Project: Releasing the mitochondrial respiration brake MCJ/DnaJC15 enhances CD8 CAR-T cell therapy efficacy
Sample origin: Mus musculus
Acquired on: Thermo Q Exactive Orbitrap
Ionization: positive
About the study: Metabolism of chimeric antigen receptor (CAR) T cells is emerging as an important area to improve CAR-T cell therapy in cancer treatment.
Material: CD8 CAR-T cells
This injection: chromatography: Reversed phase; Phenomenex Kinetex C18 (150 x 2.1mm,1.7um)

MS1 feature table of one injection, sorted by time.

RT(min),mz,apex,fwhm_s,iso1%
2.59,153.113,4.9e4,3,-
2.60,776.576,2.3e5,2,50
2.60,112.087,5.7e4,2,-
2.60,781.530,5.5e4,2,70
2.60,560.881,5.2e4,7,-
2.60,539.370,3.8e4,5,-
2.60,536.390,2.0e5,6,52
2.60,492.865,1.4e5,5,-
2.60,558.905,9.8e4,7,35
2.60,494.841,6.3e4,8,-
2.60,473.330,3.9e4,5,-
2.60,111.522,3.8e4,6,-
2.61,493.367,4.0e4,9,-
2.61,99.056,4.2e5,1,-
2.61,124.087,3.7e5,1,-
2.61,83.061,3.0e5,1,-
2.61,514.377,2.1e5,7,48
2.61,737.503,9.8e4,3,45
2.61,516.855,7.0e4,6,-
2.61,470.351,2.2e5,6,47
2.62,688.521,1.0e6,2,37
2.62,492.364,2.3e5,6,-
2.62,693.476,1.6e5,2,35
2.62,132.077,8.9e4,34,-
2.62,76.503,5.1e4,2,-
2.62,472.828,8.5e4,5,-
2.62,448.839,7.9e4,5,-
2.63,71.611,7.4e4,3,-
2.63,495.343,4.1e4,5,-
2.63,779.544,5.0e4,15,-
2.63,428.802,4.8e4,4,48
2.64,649.450,2.4e5,2,41
2.64,672.526,4.5e4,3,-
2.64,90.008,4.3e4,3,-
2.64,605.424,3.1e5,2,32
2.64,66.719,1.1e5,2,-
2.64,628.500,6.9e4,3,37
2.65,83.060,2.9e5,1,-
2.65,99.055,2.9e5,1,-
2.65,124.087,2.1e5,1,-
2.65,448.337,1.4e5,6,-
2.65,450.815,7.2e4,5,50
2.65,694.635,4.4e4,72,-
2.65,387.310,4.1e4,2,-
2.65,409.292,3.9e4,2,-
2.65,561.398,3.2e5,3,34
2.65,584.474,8.4e4,3,41
2.65,151.096,3.9e4,3,-
2.65,820.585,3.8e4,21,62
2.66,364.314,4.1e4,5,-
2.66,540.447,1.1e5,3,34
2.67,102.128,5.4e5,26,-
2.67,517.371,4.1e5,2,27
2.67,83.061,3.9e5,1,-
2.67,124.087,2.5e5,2,-
2.67,336.311,2.4e5,5,-
2.67,99.055,2.0e5,1,-
2.67,402.321,1.8e5,3,25
2.67,407.277,1.7e5,3,24
2.67,416.374,1.7e5,6,32
2.67,430.353,1.6e5,2,30
2.67,364.342,1.5e5,5,-
2.67,111.092,1.5e5,3,-
2.67,113.108,1.2e5,1,-
2.67,312.326,1.1e5,6,-
2.67,101.071,8.9e4,2,-
2.67,429.319,6.3e5,5,-
2.67,473.345,5.3e5,2,26
2.67,496.421,1.8e5,3,27
2.67,81.395,8.7e4,33,-
2.67,451.363,4.4e4,3,-
2.68,424.363,1.1e6,5,23
2.68,452.395,1.8e5,5,26
2.68,407.337,6.2e4,4,-
2.68,682.429,4.2e4,48,-
2.69,380.337,7.7e5,5,20
2.69,408.368,2.4e5,5,22
2.69,430.322,1.5e5,5,-
2.69,385.293,5.2e5,5,20
2.69,338.342,3.5e5,5,22
2.69,80.037,3.2e5,93,-
2.69,363.311,1.9e5,5,-
2.69,280.263,6.3e4,3,-
2.69,344.316,4.0e4,3,-
2.70,777.563,6.7e4,24,-
2.70,341.266,2.3e5,6,19
2.70,319.284,1.5e5,3,17
2.70,336.326,7.5e4,3,-
2.71,337.314,4.4e4,5,-
2.71,796.077,4.3e4,28,-
2.73,83.061,3.7e5,1,-
2.73,99.055,3.4e5,1,-
2.73,124.087,2.7e5,1,-
2.73,113.107,1.4e5,1,-
2.74,430.353,1.5e5,4,23
2.74,297.240,8.3e4,3,-
2.74,102.128,5.2e5,8,-
2.74,402.321,1.4e5,3,23
2.75,407.277,1.6e5,4,24
2.75,110.522,8.9e4,1,-
2.75,284.331,3.9e5,9,21
2.75,352.321,2.0e5,3,29
2.75,374.303,9.9e4,3,23
2.75,397.379,5.1e4,3,34
2.75,442.389,5.0e4,8,-
2.75,300.290,4.3e4,3,-
2.75,179.093,4.3e4,3,-
2.75,697.490,4.1e4,2,78
2.76,746.564,1.3e5,9,32
2.76,79.029,9.6e4,92,-
2.76,85.076,1.1e6,2,-
2.76,111.092,2.1e5,1,-
2.76,97.076,1.7e5,2,-
2.76,110.071,1.4e5,2,-
2.76,101.071,1.2e5,1,-
2.76,153.113,1.2e5,2,-
2.76,155.129,6.5e4,3,-
2.76,167.129,6.2e4,3,-
2.76,151.098,5.1e4,2,-
2.76,129.066,3.9e4,2,-
2.76,70.065,3.8e4,2,-
2.77,99.055,6.5e5,1,-
2.77,83.061,6.2e5,1,-
2.77,113.071,6.1e5,1,-
2.77,124.087,5.7e5,1,-
2.77,163.098,1.8e5,2,-
2.77,113.108,1.2e5,1,-
2.77,95.061,8.5e4,1,-
2.77,169.145,5.4e4,2,-
2.77,161.082,4.9e4,2,-
2.77,149.082,4.8e4,3,-
2.77,165.113,4.3e4,2,-
2.77,166.098,4.0e4,2,-
2.77,176.106,3.5e4,2,-
2.77,702.537,1.6e5,3,40
2.77,342.337,5.2e4,8,-
2.77,675.477,4.0e4,3,83
2.78,409.293,4.5e4,4,-
2.79,653.464,5.1e4,3,69
2.79,482.405,3.0e5,7,28
2.79,658.511,1.9e5,3,41
2.79,614.484,3.0e5,3,35
2.79,631.450,9.1e4,3,19
2.79,619.440,5.6e4,3,33
2.80,443.334,3.6e5,3,20
2.80,438.379,6.2e5,4,23
2.80,377.326,1.7e5,4,24
2.80,609.437,1.2e5,3,56
2.80,466.411,8.8e4,4,27
2.81,394.353,9.5e5,4,23
2.81,202.078,9.4e5,5,-
2.81,399.308,4.0e5,3,23
2.81,570.458,3.2e5,3,31
2.81,422.384,2.9e5,3,25
2.81,575.413,6.1e4,3,30
2.81,631.952,4.5e4,3,-
2.81,83.060,3.2e5,1,-
2.82,113.071,3.9e5,3,-
2.82,99.055,2.7e5,1,-
2.82,151.096,7.0e4,4,-
2.82,110.020,1.1e6,3,-
2.82,350.327,4.1e5,4,20
2.82,526.432,3.9e5,3,33
2.82,355.282,3.5e5,4,24
2.82,378.358,2.8e5,4,22
2.82,587.424,1.3e5,3,65
2.82,333.300,1.0e5,4,21
2.82,531.387,6.7e4,3,31
2.82,638.609,6.6e4,82,-
2.82,309.326,4.9e4,8,-
2.82,589.902,4.7e4,3,63
2.83,565.411,1.8e5,3,63
2.83,567.889,5.3e4,3,81
2.83,487.361,1.0e5,7,27
2.83,111.092,8.3e4,3,-
2.83,101.071,6.0e4,2,-
2.84,99.055,2.9e5,1,-
2.84,124.087,2.7e5,1,-
2.84,163.098,7.8e4,3,-
2.84,97.076,7.1e4,2,-
2.84,179.093,3.6e4,3,-
2.84,110.020,1.1e6,2,-
2.84,545.876,7.0e4,3,64
2.84,543.398,2.4e5,3,63
2.84,554.176,5.7e4,2,32
2.85,521.385,3.2e5,3,64
2.86,523.862,1.1e5,3,49
2.86,352.321,6.4e4,3,25
2.86,758.615,3.8e4,8,-
2.87,499.372,4.7e5,3,54
2.87,428.373,6.0e4,7,-
2.87,501.849,1.7e5,3,53
2.88,99.055,2.5e5,1,-
2.88,124.087,2.1e5,1,-
2.88,83.060,1.8e5,1,-
2.88,111.092,8.0e4,3,-
2.89,477.358,5.9e5,3,56
2.89,479.836,2.0e5,3,51
2.89,99.055,1.6e5,1,-
2.89,124.087,1.5e5,1,-
2.89,757.055,6.0e4,39,-
2.89,418.404,3.9e4,6,-
2.90,460.301,3.6e4,3,-
2.90,457.823,2.4e5,3,67
2.90,110.522,1.1e5,14,-
2.91,430.389,8.4e5,7,28
2.91,102.128,5.4e5,16,-
2.91,455.345,5.0e5,3,49
2.91,892.657,7.4e4,3,43
2.91,304.300,4.0e4,14,-
2.91,435.810,1.8e5,3,46
2.91,848.631,1.7e5,3,57
2.91,523.601,1.2e5,87,-
2.91,433.332,4.1e4,3,45
2.92,83.061,3.5e5,1,-
2.92,99.055,3.3e5,1,-
2.92,124.087,2.8e5,1,-
2.92,111.092,8.4e4,1,-
2.92,101.071,6.5e4,2,-
2.92,153.113,6.1e4,2,-
2.92,179.093,4.2e4,4,-
2.92,270.316,7.6e4,9,-
2.93,804.605,2.7e5,3,42
2.93,361.366,9.5e4,8,-
2.93,809.561,5.9e4,3,-
2.93,385.379,4.7e4,10,32
2.94,360.363,3.6e5,8,-
2.94,256.264,2.1e5,3,16
2.95,765.534,7.2e4,3,-
2.96,716.552,6.9e5,3,39
2.96,721.508,9.9e4,3,45
2.97,682.484,4.4e4,3,-
2.97,282.279,8.2e4,4,20
2.97,672.526,9.8e5,3,38
2.97,718.559,6.1e4,3,-
2.97,74.726,5.0e4,3,-
2.98,84.286,2.4e5,8,-
2.98,677.481,1.3e5,3,42
2.98,202.078,9.4e5,24,-
2.98,638.458,7.9e4,3,74
2.98,660.471,5.7e4,2,89
2.99,629.503,4.2e5,3,22
2.99,83.061,4.1e5,1,-
2.99,124.087,2.7e5,1,-
2.99,111.092,8.1e4,1,-
2.99,101.071,7.1e4,2,-
2.99,69.834,6.0e4,3,-
2.99,99.056,2.7e5,1,-
2.99,616.947,8.2e4,4,-
3.00,633.455,1.8e5,3,36
3.00,618.923,3.6e4,3,79
3.01,522.598,2.8e5,93,-
3.01,589.429,2.1e5,3,31
3.01,369.298,1.1e5,4,-
3.01,612.505,6.1e4,3,39
3.01,594.432,1.5e5,3,-
3.01,364.342,1.3e5,5,20
3.01,616.445,1.0e5,3,27
3.01,392.374,7.7e4,4,23
3.01,596.910,5.2e4,3,-
3.02,568.479,5.6e4,3,42
3.02,540.447,1.0e6,3,33
3.02,545.403,1.9e5,3,26
3.03,83.061,3.6e5,1,-
3.03,99.055,3.3e5,1,-
3.03,124.087,2.7e5,1,-
3.03,572.419,2.3e5,4,62
3.03,111.092,1.4e5,1,-
3.03,113.108,1.1e5,1,-
3.03,123.079,1.0e5,3,-
3.03,594.934,9.4e4,3,48
3.03,101.071,6.9e4,1,-
3.03,153.114,6.3e4,2,-
3.03,167.129,4.0e4,2,-
3.03,597.412,3.8e4,4,44
3.03,758.615,3.7e4,15,-
3.03,501.376,2.3e5,3,27
3.03,574.897,7.8e4,3,53
3.03,163.098,7.7e4,2,-
3.04,496.421,7.5e5,4,28
3.04,524.452,7.6e4,3,-
3.04,573.422,5.8e4,3,-
3.04,550.406,3.0e5,3,59
3.05,457.350,2.4e5,4,24
3.05,552.883,1.0e5,3,55
3.05,480.426,6.8e4,4,30
3.06,113.071,6.9e5,1,-
3.06,83.061,6.0e5,1,-
3.06,99.055,5.2e5,1,-
3.06,124.087,4.5e5,1,-
3.06,111.092,2.0e5,1,-
3.06,113.107,1.2e5,1,-
3.06,101.071,8.6e4,1,-
3.06,95.061,7.6e4,1,-
3.06,151.098,4.9e4,4,-
3.06,109.076,3.7e4,3,-
3.06,452.395,4.6e5,4,23
3.06,408.368,2.3e5,4,27
3.06,530.870,1.5e5,3,58
3.06,436.400,7.1e4,3,26
3.06,391.342,5.0e4,4,-
3.06,528.393,4.8e5,4,59
3.06,413.324,1.5e5,3,24
3.06,354.337,6.3e4,3,24
3.07,506.881,3.1e5,3,36
3.07,107.061,4.8e4,2,-
3.08,83.061,3.8e5,1,-
3.08,124.087,2.6e5,1,-
3.08,101.071,7.3e4,2,-
3.08,508.857,1.9e5,4,57
3.09,506.379,6.0e5,4,-
3.09,520.395,5.5e4,4,42
3.09,498.382,4.8e4,3,57
3.09,484.366,7.6e5,3,54
3.09,486.844,3.2e5,3,48
3.09,567.176,3.8e4,6,-
3.10,728.521,4.6e4,4,-
3.11,566.176,8.7e4,6,-
3.11,832.581,5.6e4,5,-
3.11,907.677,4.2e4,4,-
3.11,453.840,4.0e4,3,-
3.11,462.353,6.5e5,4,52
3.11,464.831,3.1e5,4,58
3.11,83.061,2.8e5,1,-
3.11,99.055,2.7e5,1,-
3.11,124.087,2.3e5,1,-
3.11,179.093,7.1e4,2,-
3.11,788.559,5.6e4,4,60
3.11,155.129,4.8e4,2,-
3.11,616.359,4.7e4,4,33
3.11,166.097,4.1e4,2,-
3.11,167.129,4.1e4,4,-
3.11,84.286,2.4e5,3,-
3.11,812.559,9.1e4,4,46
3.11,764.557,5.0e4,5,-
3.11,228.196,4.7e4,3,-
3.12,906.673,8.4e4,4,-
3.12,465.834,4.3e4,4,28
3.12,467.309,4.3e4,3,62
3.12,400.379,8.1e4,9,27
3.12,111.092,7.7e4,3,-
3.12,101.071,5.7e4,3,-
3.12,867.602,3.9e4,3,-
3.13,862.647,2.1e5,4,43
3.13,442.818,1.9e5,4,52
3.13,440.340,5.6e4,3,-
3.13,124.087,1.8e5,1,-
3.13,643.211,1.3e5,6,66
3.14,823.576,6.4e4,4,-
3.14,647.166,4.6e4,6,-
3.14,445.295,3.6e4,3,53
3.14,110.522,5.8e4,1,-
3.15,818.621,3.1e5,4,48
3.15,642.211,2.5e5,6,-
3.15,645.208,3.6e4,6,-
3.15,538.520,3.9e4,19,-
3.16,774.594,4.5e5,4,45
3.16,99.055,2.5e5,1,-
3.16,124.087,2.4e5,1,-
3.16,83.061,1.8e5,1,-
3.16,779.549,8.0e4,4,-
3.16,111.092,6.4e4,1,-
3.16,670.242,5.6e4,7,58
3.18,110.020,6.6e5,3,-
3.18,74.096,1.1e6,5,-
3.18,730.568,7.3e5,4,36
3.19,102.128,4.6e5,14,-
3.19,735.524,1.2e5,3,39
3.20,153.113,1.1e5,2,-
3.20,95.061,7.9e4,3,-
3.20,167.129,6.4e4,2,-
3.20,151.098,6.1e4,3,-
3.20,169.145,4.7e4,2,-
3.20,154.134,4.1e4,2,-
3.20,179.093,4.1e4,2,-
3.20,691.497,1.2e5,4,40
3.21,686.542,8.4e5,4,38
3.21,76.283,4.3e4,4,-
3.21,110.522,6.1e4,4,-
3.21,142.134,3.6e4,2,-
3.22,85.076,7.1e5,1,-
3.22,99.055,6.5e5,1,4
3.22,113.071,6.1e5,1,5
3.22,83.061,5.2e5,1,-
3.22,124.087,5.0e5,1,5
3.22,87.092,3.3e5,3,-
3.22,128.118,3.2e5,3,-
3.22,126.103,2.2e5,5,-
3.22,123.079,1.7e5,3,-
3.22,140.082,1.7e5,4,-
3.22,111.092,1.7e5,1,-
3.22,97.076,1.5e5,4,-
3.22,163.098,1.5e5,2,-
3.22,113.108,1.3e5,1,-
3.22,110.071,1.2e5,5,-
3.22,99.092,1.0e5,3,-
3.22,101.071,9.3e4,1,-
3.22,122.071,8.7e4,4,-
3.22,114.103,7.1e4,2,-
3.22,138.103,6.6e4,5,-
